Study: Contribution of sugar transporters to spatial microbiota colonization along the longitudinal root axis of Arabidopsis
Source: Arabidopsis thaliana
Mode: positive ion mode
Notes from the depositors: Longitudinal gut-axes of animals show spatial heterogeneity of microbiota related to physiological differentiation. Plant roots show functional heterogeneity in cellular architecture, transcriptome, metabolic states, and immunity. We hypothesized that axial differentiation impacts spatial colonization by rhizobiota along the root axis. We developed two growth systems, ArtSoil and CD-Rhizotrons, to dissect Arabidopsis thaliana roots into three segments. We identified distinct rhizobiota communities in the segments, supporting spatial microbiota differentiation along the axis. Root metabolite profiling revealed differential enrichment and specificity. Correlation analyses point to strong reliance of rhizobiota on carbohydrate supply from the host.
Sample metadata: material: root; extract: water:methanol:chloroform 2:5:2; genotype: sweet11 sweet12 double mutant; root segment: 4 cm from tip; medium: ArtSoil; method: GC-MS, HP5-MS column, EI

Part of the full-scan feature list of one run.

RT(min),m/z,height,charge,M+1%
16.25,282.0,1.4e3,-,-
16.26,355.1,6.1e3,1,30
16.26,429.1,1.3e3,-,-
16.26,281.0,5.2e3,-,-
16.26,357.0,1.8e3,-,-
16.27,358.1,7.4e3,1,29
16.29,131.0,1.0e4,-,-
16.29,341.1,2.0e3,1,35
16.35,117.0,5.5e3,-,-
16.36,327.2,5.1e3,1,28
16.36,132.0,2.9e3,-,-
16.36,129.0,2.5e3,-,-
16.36,145.0,1.8e3,-,-
16.41,169.0,1.9e3,-,-
16.41,243.0,1.6e3,-,-
16.41,271.0,1.4e3,-,-
16.41,361.2,5.4e3,1,35
16.43,84.0,1.7e3,-,-
16.43,205.1,7.1e3,1,23
16.43,229.0,1.3e3,-,-
16.44,103.0,4.5e3,-,-
16.44,157.0,2.0e3,-,-
16.44,97.0,2.3e3,-,-
16.44,83.0,2.2e3,-,-
16.44,89.0,2.0e3,-,-
16.44,262.1,1.7e3,-,-
16.47,357.1,1.5e3,1,40
16.48,291.1,1.4e3,-,-
16.48,290.1,3.8e3,-,-
16.49,218.0,2.5e3,-,-
16.50,217.1,8.0e3,-,-
16.50,316.1,9.2e3,1,31
16.50,202.0,3.2e3,-,-
16.50,301.1,3.1e3,-,-
16.55,204.0,2.0e3,-,-
16.59,97.0,3.1e3,-,-
16.59,126.0,4.3e3,-,-
16.59,155.0,3.4e3,-,-
16.59,83.0,2.1e3,-,-
16.59,247.1,1.7e3,1,18
16.59,231.1,1.4e3,-,-
16.59,125.0,1.4e3,-,-
16.59,157.1,7.0e3,1,11
16.59,139.1,3.1e3,1,18
16.59,111.1,2.4e3,-,-
16.59,229.1,2.0e3,-,-
16.59,143.0,1.4e3,-,-
16.64,205.1,2.5e3,-,-
16.64,319.1,3.7e3,-,-
16.64,320.0,1.4e3,-,-
16.68,295.1,2.4e3,1,29
16.68,369.1,1.6e3,-,-
16.68,222.0,1.4e3,-,-
16.68,221.1,4.9e3,-,-
16.69,143.0,2.1e3,-,-
16.69,247.1,1.5e3,1,23
16.69,97.1,3.8e3,-,-
16.69,111.1,3.0e3,-,-
16.69,231.1,1.8e3,-,-
16.69,213.0,1.3e3,-,-
16.70,157.1,8.8e3,1,14
16.70,126.1,5.8e3,-,-
16.70,139.1,4.7e3,1,14
16.70,229.1,3.3e3,-,-
16.70,83.0,3.1e3,-,-
16.70,125.0,2.0e3,-,-
16.70,108.0,1.7e3,-,-
16.70,155.1,3.9e3,-,-
16.70,201.1,1.5e3,-,-
16.71,215.1,1.3e3,-,-
16.71,324.1,1.3e3,-,-
16.72,146.0,1.3e3,-,-
16.73,71.1,4.7e3,-,-
16.73,85.1,3.8e3,-,-
16.73,99.0,2.0e3,-,-
16.73,113.0,1.7e3,-,-
16.75,218.1,2.8e3,-,-
16.85,110.0,2.5e3,-,-
16.85,231.0,1.6e3,-,-
16.86,157.1,7.3e3,1,14
16.86,97.0,4.0e3,-,-
16.86,83.0,3.4e3,-,-
16.86,109.1,3.3e3,-,-
16.86,409.1,1.3e3,1,39
16.86,81.1,6.2e3,-,-
16.86,67.0,5.6e3,-,-
16.86,96.1,4.4e3,-,-
16.86,145.0,3.9e3,-,-
16.86,82.0,3.4e3,-,-
16.86,229.1,3.4e3,-,-
16.86,150.1,2.8e3,-,-
16.86,139.1,2.7e3,-,-
16.86,68.0,2.4e3,-,-
16.86,178.1,2.2e3,-,-
16.86,110.1,2.2e3,-,-
16.86,123.0,2.0e3,-,-
16.86,220.1,1.7e3,-,-
16.86,164.1,1.5e3,-,-
16.86,201.1,1.3e3,-,-
16.86,137.0,1.3e3,-,-
